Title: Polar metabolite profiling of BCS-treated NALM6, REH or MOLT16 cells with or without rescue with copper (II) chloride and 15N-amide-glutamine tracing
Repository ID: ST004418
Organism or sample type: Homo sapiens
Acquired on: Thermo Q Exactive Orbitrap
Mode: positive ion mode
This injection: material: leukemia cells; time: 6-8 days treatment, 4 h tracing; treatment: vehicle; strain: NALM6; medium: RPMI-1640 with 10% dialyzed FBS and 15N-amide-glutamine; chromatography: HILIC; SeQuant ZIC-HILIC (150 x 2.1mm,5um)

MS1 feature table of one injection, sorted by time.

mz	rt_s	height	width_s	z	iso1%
307.039	449	7.9e4	16	-	-
137.060	449	7.2e4	10	-	-
367.048	450	3.5e5	28	-	-
167.034	450	1.2e5	90	-	-
91.054	450	9.6e4	24	-	-
547.128	450	8.3e4	16	-	-
386.167	450	8.1e4	9	-	-
221.065	450	7.9e4	16	-	-
221.085	450	7.5e4	37	-	-
338.341	450	6.7e4	13	-	-
214.180	450	6.2e4	53	-	-
290.268	450	6.1e4	49	-	-
147.044	452	6.4e5	15	-	-
119.049	452	6.0e5	13	-	-
308.133	452	6.0e5	22	1	16
382.133	452	4.8e5	28	1	15
85.076	452	4.1e5	6	-	-
321.128	452	3.9e5	21	1	16
381.044	452	2.8e5	13	-	-
144.096	452	2.7e5	16	-	-
786.159	452	2.1e5	15	1	44
555.110	452	2.0e5	13	-	-
141.018	452	1.9e5	22	-	-
113.035	452	1.8e5	16	-	-
113.023	452	1.7e5	21	-	-
229.154	452	1.7e5	18	-	-
173.045	452	1.7e5	24	-	-
703.007	452	1.4e5	18	-	-
185.045	452	1.3e5	25	-	-
366.138	452	1.0e5	27	-	-
344.057	452	1.0e5	41	-	-
121.065	452	8.5e4	9	-	-
155.071	452	7.6e4	10	-	-
172.170	452	6.4e4	27	-	-
160.097	452	6.3e4	12	-	-
179.034	452	6.3e4	16	-	-
197.045	453	5.1e5	21	-	-
301.031	453	3.2e5	18	-	-
206.102	453	2.7e5	21	-	-
143.034	453	2.1e5	25	-	-
183.029	453	2.0e5	19	-	-
155.034	453	1.8e5	24	-	-
169.061	453	1.7e5	31	-	-
118.065	453	1.7e5	19	-	-
421.036	453	1.5e5	13	-	-
453.173	453	1.4e5	13	-	-
129.092	453	1.3e5	15	-	-
150.076	453	1.1e5	25	-	-
326.083	453	1.1e5	24	-	-
288.075	453	9.0e4	13	-	-
87.044	453	8.2e4	25	-	-
242.175	453	7.5e4	171	-	-
380.154	453	6.7e4	15	-	-
71.013	453	6.4e4	13	-	-
209.154	453	6.1e4	10	-	-
209.044	455	2.6e5	24	-	-
263.090	455	2.2e5	21	-	-
389.030	455	1.8e5	25	-	-
279.070	455	1.5e5	27	-	-
192.118	455	1.1e5	9	-	-
256.092	455	1.1e5	24	-	-
194.113	455	9.1e4	15	-	-
297.133	455	7.0e4	38	-	-
163.039	455	6.3e4	21	-	-
227.055	456	6.2e5	22	1	12
399.144	456	1.6e5	16	-	-
399.068	456	1.6e5	13	-	-
366.052	456	9.7e4	28	-	-
271.061	456	8.7e4	18	-	-
153.066	458	2.6e5	19	-	-
377.087	458	1.4e5	12	-	-
389.117	458	1.4e5	30	-	-
116.067	458	1.1e5	6	-	-
318.117	458	7.4e4	27	-	-
201.051	459	3.2e5	19	-	-
284.069	459	1.3e5	15	-	-
301.052	459	9.2e4	50	-	-
198.076	459	6.8e4	22	-	-
164.056	461	6.7e5	70	-	-
435.206	461	1.3e5	19	-	-
170.045	461	9.9e4	31	-	-
208.103	461	7.1e4	10	-	-
302.086	462	1.5e5	44	-	-
308.036	462	9.7e4	18	-	-
213.123	462	9.2e4	111	-	-
252.008	462	7.4e4	40	-	-
343.232	462	6.8e4	15	-	-
156.075	464	1.4e5	18	-	-
789.614	464	8.6e4	58	-	-
115.087	464	8.4e4	21	-	-
101.071	465	6.8e5	7	-	-
185.092	465	6.7e5	6	-	-
140.082	465	6.1e5	6	-	-
445.977	465	6.1e5	4	-	-
137.082	465	5.9e5	6	-	-
112.087	465	5.5e5	7	-	-
151.098	465	3.6e5	6	-	-
262.091	465	3.2e5	44	-	-
136.087	465	3.2e5	12	-	-
154.098	465	3.1e5	6	-	-
122.072	465	3.1e5	6	-	-
97.076	465	3.1e5	13	-	-
73.076	465	2.9e5	9	-	-
110.071	465	2.8e5	12	-	-
179.093	465	2.8e5	6	-	-
286.054	465	2.6e5	16	-	-
163.098	465	2.6e5	6	-	-
143.082	465	2.4e5	6	-	-
123.067	465	2.4e5	7	-	-
113.071	465	2.4e5	15	-	-
201.087	465	2.3e5	19	-	-
161.092	465	2.2e5	7	-	-
149.082	465	2.1e5	6	-	-
166.098	465	2.1e5	6	-	-
138.066	465	2.1e5	7	-	-
152.082	465	2.0e5	9	-	-
221.113	465	2.0e5	7	-	-
175.098	465	2.0e5	6	-	-
126.066	465	1.9e5	6	-	-
231.097	465	1.9e5	9	-	-
155.093	465	1.9e5	6	-	-
117.068	465	1.8e5	16	-	-
167.093	465	1.7e5	6	-	-
129.066	465	1.7e5	13	-	-
127.087	465	1.7e5	7	-	-
786.595	465	1.5e5	25	-	-
138.103	465	1.4e5	9	-	-
126.055	465	1.4e5	52	-	-
148.097	465	1.3e5	13	-	-
156.066	465	1.3e5	47	-	-
139.098	465	1.3e5	10	-	-
164.082	465	1.3e5	7	-	-
128.082	465	1.3e5	9	-	-
148.087	465	1.3e5	9	-	-
177.114	465	1.2e5	7	-	-
176.092	465	1.2e5	37	-	-
139.087	465	1.2e5	21	-	-
188.093	465	1.1e5	24	-	-
319.019	465	1.1e5	41	-	-
134.071	465	1.1e5	9	-	-
142.098	465	9.1e4	24	-	-
746.602	465	7.8e4	39	-	-
352.319	465	6.4e4	36	-	-
172.116	465	6.3e4	44	-	-
219.057	465	6.1e4	52	-	-
110.024	465	6.0e4	22	-	-
734.565	465	6.0e4	18	-	-
98.071	466	5.9e5	15	-	-
205.191	466	7.3e4	55	-	-
290.098	466	6.5e4	22	-	-
146.118	466	6.4e4	15	-	-
257.026	468	1.6e5	13	-	-
279.090	468	1.5e5	19	-	-
317.096	468	1.3e5	44	-	-
426.123	468	9.3e4	30	-	-
299.086	468	9.0e4	16	-	-
252.107	469	1.9e5	68	-	-
196.061	469	8.3e4	59	-	-
296.096	471	3.1e5	18	-	-
290.086	471	2.1e5	27	-	-
174.998	471	6.5e4	19	-	-
318.078	472	5.0e5	19	-	-
162.040	472	3.9e5	71	-	-
289.054	472	3.7e5	33	-	-
89.035	472	3.3e5	18	-	-
327.102	472	2.1e5	31	-	-
200.056	472	1.1e5	67	-	-
308.096	472	9.1e4	58	-	-
251.987	472	8.1e4	31	-	-
236.014	474	5.7e5	25	1	7
246.000	474	4.1e5	34	-	-
261.060	474	2.4e5	47	-	-
319.112	474	1.1e5	21	-	-
277.088	474	7.0e4	7	-	-
371.091	474	6.3e4	24	-	-
274.102	475	5.2e5	16	1	10
144.066	475	3.8e5	46	-	-
329.046	475	1.9e5	25	-	-
103.087	475	1.9e5	7	-	-
379.086	475	1.2e5	22	-	-
296.071	475	8.6e4	25	-	-
401.068	475	7.3e4	18	-	-
229.081	477	5.3e5	18	-	-
146.081	477	1.2e5	24	-	-
205.082	478	1.7e5	24	-	-
222.061	478	8.0e4	24	-	-
173.092	480	6.8e5	19	1	9
359.107	480	4.0e5	16	1	14
385.127	480	2.4e5	16	-	-
188.056	480	1.3e5	37	-	-
198.089	480	1.3e5	13	-	-
259.092	480	7.9e4	75	-	-
387.121	481	2.3e5	16	-	-
347.107	481	1.6e5	24	-	-
330.080	481	9.0e4	52	-	-
328.021	481	8.1e4	22	-	-
164.067	483	1.3e5	58	-	-
244.128	483	8.2e4	16	-	-
348.091	484	3.0e5	19	-	-
245.126	484	2.7e5	16	-	-
